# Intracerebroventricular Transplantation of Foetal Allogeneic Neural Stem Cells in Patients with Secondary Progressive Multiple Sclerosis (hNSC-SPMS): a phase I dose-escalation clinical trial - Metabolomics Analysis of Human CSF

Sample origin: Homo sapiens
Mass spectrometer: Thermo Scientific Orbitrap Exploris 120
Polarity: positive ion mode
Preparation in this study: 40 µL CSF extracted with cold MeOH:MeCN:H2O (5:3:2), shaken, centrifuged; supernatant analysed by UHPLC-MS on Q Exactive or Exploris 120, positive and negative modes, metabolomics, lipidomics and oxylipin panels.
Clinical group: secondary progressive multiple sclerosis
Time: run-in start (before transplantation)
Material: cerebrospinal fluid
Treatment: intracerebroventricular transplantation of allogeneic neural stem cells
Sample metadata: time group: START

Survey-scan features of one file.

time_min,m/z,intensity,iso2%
3.08,692.8351,7.0e4,-
3.08,798.2031,5.0e4,-
3.08,545.4025,4.7e4,-
3.09,745.1543,3.6e5,43
3.09,364.3422,7.4e4,-
3.09,760.8224,4.7e4,-
3.09,872.1811,4.1e4,-
3.09,795.2060,2.8e5,38
3.09,614.1430,2.7e5,34
3.09,695.0966,1.6e5,37
3.09,727.1436,9.6e4,50
3.09,743.1750,5.1e4,48
3.09,767.1360,5.0e4,-
3.09,690.1416,4.7e4,34
3.10,783.1674,4.6e5,-
3.10,794.2071,3.2e5,-
3.10,762.1807,9.3e4,-
3.10,501.3765,8.3e4,-
3.10,764.1790,4.4e4,-
3.10,653.1248,4.2e4,-
3.10,778.2119,1.2e5,46
3.10,282.2791,8.8e4,-
3.11,387.1326,1.9e5,15
3.11,369.1220,6.5e4,-
3.11,354.8947,5.0e4,-
3.11,871.1803,4.9e4,-
3.11,784.1678,2.9e5,33
3.11,182.9851,1.1e5,-
3.11,597.1168,9.0e4,31
3.11,449.1137,5.7e4,-
3.12,113.0711,7.4e5,-
3.12,128.1183,3.9e5,-
3.12,87.0918,3.3e5,-
3.12,840.1580,2.8e5,53
3.12,101.0711,2.6e5,-
3.12,126.1027,2.6e5,-
3.12,110.0715,2.3e5,-
3.12,515.1024,2.2e5,27
3.12,97.0762,2.1e5,-
3.12,111.0919,2.0e5,-
3.12,153.1135,1.7e5,-
3.12,112.0871,1.3e5,-
3.12,122.0714,1.2e5,-
3.12,567.1159,1.1e5,-
3.12,237.0801,9.1e4,-
3.12,498.1664,9.1e4,-
3.12,95.0605,8.6e4,-
3.12,165.1135,8.6e4,-
3.12,151.0979,8.5e4,-
3.12,125.0711,7.7e4,-
3.12,167.1291,7.6e4,-
3.12,522.2046,7.5e4,-
3.12,129.0659,6.9e4,-
3.12,88.0758,6.5e4,-
3.12,131.0816,6.4e4,-
3.12,155.1292,6.3e4,-
3.12,99.0919,6.2e4,-
3.12,166.0975,5.6e4,-
3.12,138.0662,5.1e4,-
3.12,805.1210,4.2e4,60
3.12,845.1134,4.5e5,67
3.12,408.3085,1.9e5,-
3.12,413.3238,1.8e5,-
3.12,420.8851,1.7e5,-
3.12,226.1802,9.6e4,-
3.12,100.1123,5.8e4,-
3.12,228.1958,4.3e4,-
3.13,447.0997,4.1e5,23
3.13,429.0888,2.8e5,15
3.13,376.3186,6.9e4,-
3.13,422.8821,6.5e4,-
3.13,537.0691,6.3e4,-
3.13,110.5218,4.1e4,-
3.13,469.0813,1.2e5,-
3.14,523.3217,4.5e4,-
3.14,83.0605,2.6e5,-
3.14,87.0918,1.4e5,-
3.14,101.0711,9.4e4,-
3.15,369.2975,1.6e5,-
3.15,110.0202,4.8e5,-
3.15,859.1648,3.3e5,60
3.15,89.5068,1.3e5,-
3.15,723.3609,1.1e5,21
3.15,582.2076,5.6e4,-
3.15,709.1487,3.1e5,42
3.15,135.0029,1.2e5,-
3.15,710.1680,8.6e4,-
3.15,703.4551,8.1e4,-
3.15,854.2092,7.3e4,-
3.15,704.1929,4.9e4,40
3.15,871.2032,4.1e4,-
3.16,703.2145,1.2e5,35
3.16,787.0897,4.3e4,74
3.16,581.1145,4.1e4,-
3.16,707.1695,5.3e5,42
3.16,124.0871,3.4e5,-
3.16,83.0605,2.7e5,-
3.16,101.0711,8.6e4,-
3.16,627.1193,7.4e4,-
3.16,153.1135,4.1e4,-
